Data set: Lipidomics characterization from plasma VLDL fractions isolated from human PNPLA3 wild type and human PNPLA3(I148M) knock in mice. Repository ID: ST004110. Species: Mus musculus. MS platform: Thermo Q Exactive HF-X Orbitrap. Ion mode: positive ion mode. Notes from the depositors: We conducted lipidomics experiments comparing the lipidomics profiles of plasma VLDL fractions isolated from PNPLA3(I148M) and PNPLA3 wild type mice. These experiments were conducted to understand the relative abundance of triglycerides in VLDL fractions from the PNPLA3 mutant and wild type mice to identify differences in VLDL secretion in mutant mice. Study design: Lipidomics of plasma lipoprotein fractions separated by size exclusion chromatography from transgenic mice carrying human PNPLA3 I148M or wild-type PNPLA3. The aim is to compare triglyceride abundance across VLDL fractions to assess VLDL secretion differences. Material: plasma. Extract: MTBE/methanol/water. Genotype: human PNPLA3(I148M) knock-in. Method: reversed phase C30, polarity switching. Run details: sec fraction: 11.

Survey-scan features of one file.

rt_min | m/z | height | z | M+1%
10.38 | 660.6089 | 2.0e5 | - | -
10.41 | 480.5507 | 1.0e5 | - | -
10.47 | 800.5929 | 1.0e5 | - | -
10.48 | 405.1256 | 1.4e5 | - | -
10.53 | 239.0802 | 1.0e5 | - | -
10.53 | 321.2036 | 1.0e5 | - | -
10.53 | 563.5337 | 9.8e4 | - | -
10.53 | 804.6057 | 9.7e4 | - | -
10.53 | 240.1706 | 9.6e4 | - | -
10.54 | 340.3322 | 1.1e5 | - | -
10.54 | 295.2243 | 9.7e4 | - | -
10.56 | 531.4082 | 1.9e5 | - | -
10.56 | 553.3903 | 1.3e5 | - | -
10.56 | 295.2128 | 9.6e4 | - | -
10.57 | 266.1386 | 1.0e5 | - | -
10.60 | 211.1441 | 9.9e4 | - | -
10.60 | 355.9343 | 9.6e4 | - | -
10.62 | 215.2200 | 1.0e5 | - | -
10.65 | 487.3608 | 1.1e5 | - | -
10.65 | 266.2227 | 1.0e5 | - | -
10.65 | 323.1457 | 1.0e5 | - | -
10.72 | 684.6126 | 3.3e5 | - | -
10.72 | 429.3189 | 9.9e4 | - | -
10.77 | 706.5944 | 1.6e5 | - | -
10.79 | 338.2174 | 1.2e5 | - | -
10.79 | 689.5246 | 1.0e5 | - | -
10.81 | 663.6406 | 1.6e5 | - | -
10.81 | 874.5575 | 1.2e5 | - | -
10.81 | 287.1828 | 1.1e5 | - | -
10.81 | 221.1013 | 9.6e4 | - | -
10.82 | 705.5911 | 3.2e5 | - | -
10.84 | 258.1562 | 1.1e5 | - | -
10.84 | 282.1175 | 9.6e4 | - | -
10.85 | 717.6138 | 1.2e5 | - | -
10.85 | 319.0337 | 1.0e5 | - | -
10.87 | 279.1064 | 1.2e5 | - | -
10.87 | 309.1306 | 1.2e5 | - | -
10.88 | 256.0870 | 1.3e5 | - | -
10.88 | 230.1395 | 9.5e4 | - | -
10.90 | 800.5926 | 1.1e5 | - | -
10.90 | 414.2699 | 9.8e4 | - | -
10.93 | 240.1899 | 9.9e4 | - | -
10.94 | 494.4765 | 2.8e5 | - | -
10.94 | 432.2385 | 1.0e5 | - | -
10.94 | 466.3752 | 9.4e4 | - | -
10.97 | 496.3851 | 1.0e5 | - | -
10.99 | 266.1476 | 1.2e5 | - | -
10.99 | 255.0750 | 1.1e5 | - | -
10.99 | 360.3238 | 1.0e5 | - | -
11.02 | 700.2352 | 9.7e4 | - | -
11.05 | 329.1933 | 1.9e5 | - | -
11.05 | 209.1649 | 1.2e5 | - | -
11.06 | 925.2712 | 2.2e5 | - | -
11.06 | 924.2708 | 2.1e5 | - | -
11.06 | 926.2698 | 2.1e5 | 1 | 60
11.06 | 328.2846 | 9.8e4 | - | -
11.12 | 339.1392 | 1.5e5 | - | -
11.12 | 287.1827 | 1.1e5 | - | -
11.12 | 309.1674 | 9.5e4 | - | -
11.16 | 671.6093 | 1.1e5 | - | -
11.16 | 282.1175 | 9.4e4 | - | -
11.18 | 249.1464 | 9.4e4 | - | -
11.21 | 255.1450 | 1.3e5 | - | -
11.24 | 746.6758 | 9.9e4 | - | -
11.25 | 266.2228 | 9.7e4 | - | -
11.25 | 240.1706 | 9.5e4 | - | -
11.27 | 339.0516 | 9.5e4 | - | -
11.28 | 356.2853 | 1.1e5 | - | -
11.30 | 248.1241 | 1.4e5 | - | -
11.30 | 496.3853 | 1.1e5 | - | -
11.30 | 353.1934 | 1.1e5 | - | -
11.30 | 216.1595 | 9.7e4 | - | -
11.31 | 251.2231 | 9.8e4 | - | -
11.32 | 409.3718 | 1.0e5 | - | -
11.32 | 549.4817 | 9.8e4 | - | -
11.34 | 216.1457 | 1.3e5 | - | -
11.34 | 429.3189 | 9.9e4 | - | -
11.35 | 226.9515 | 2.1e5 | - | -
11.35 | 256.0869 | 1.5e5 | - | -
11.35 | 280.0969 | 1.1e5 | - | -
11.41 | 540.5360 | 1.6e5 | 1 | 49
11.41 | 421.3518 | 1.2e5 | - | -
11.41 | 293.2087 | 1.1e5 | - | -
11.41 | 287.1828 | 1.0e5 | - | -
11.47 | 333.1526 | 9.4e4 | - | -
11.49 | 211.1442 | 9.9e4 | - | -
11.50 | 517.2567 | 1.2e5 | - | -
11.52 | 339.3735 | 1.1e5 | - | -
11.53 | 226.0992 | 1.3e5 | - | -
11.55 | 227.1007 | 1.1e5 | - | -
11.55 | 218.1082 | 1.1e5 | - | -
11.55 | 327.2018 | 9.9e4 | - | -
11.55 | 320.0359 | 9.8e4 | - | -
11.56 | 313.1981 | 1.4e5 | - | -
11.56 | 746.6773 | 1.0e5 | - | -
11.58 | 249.1464 | 9.6e4 | - | -
11.58 | 235.1916 | 9.4e4 | - | -
11.59 | 689.5249 | 1.0e5 | - | -
11.60 | 266.1966 | 1.2e5 | - | -
11.60 | 256.0869 | 1.1e5 | - | -
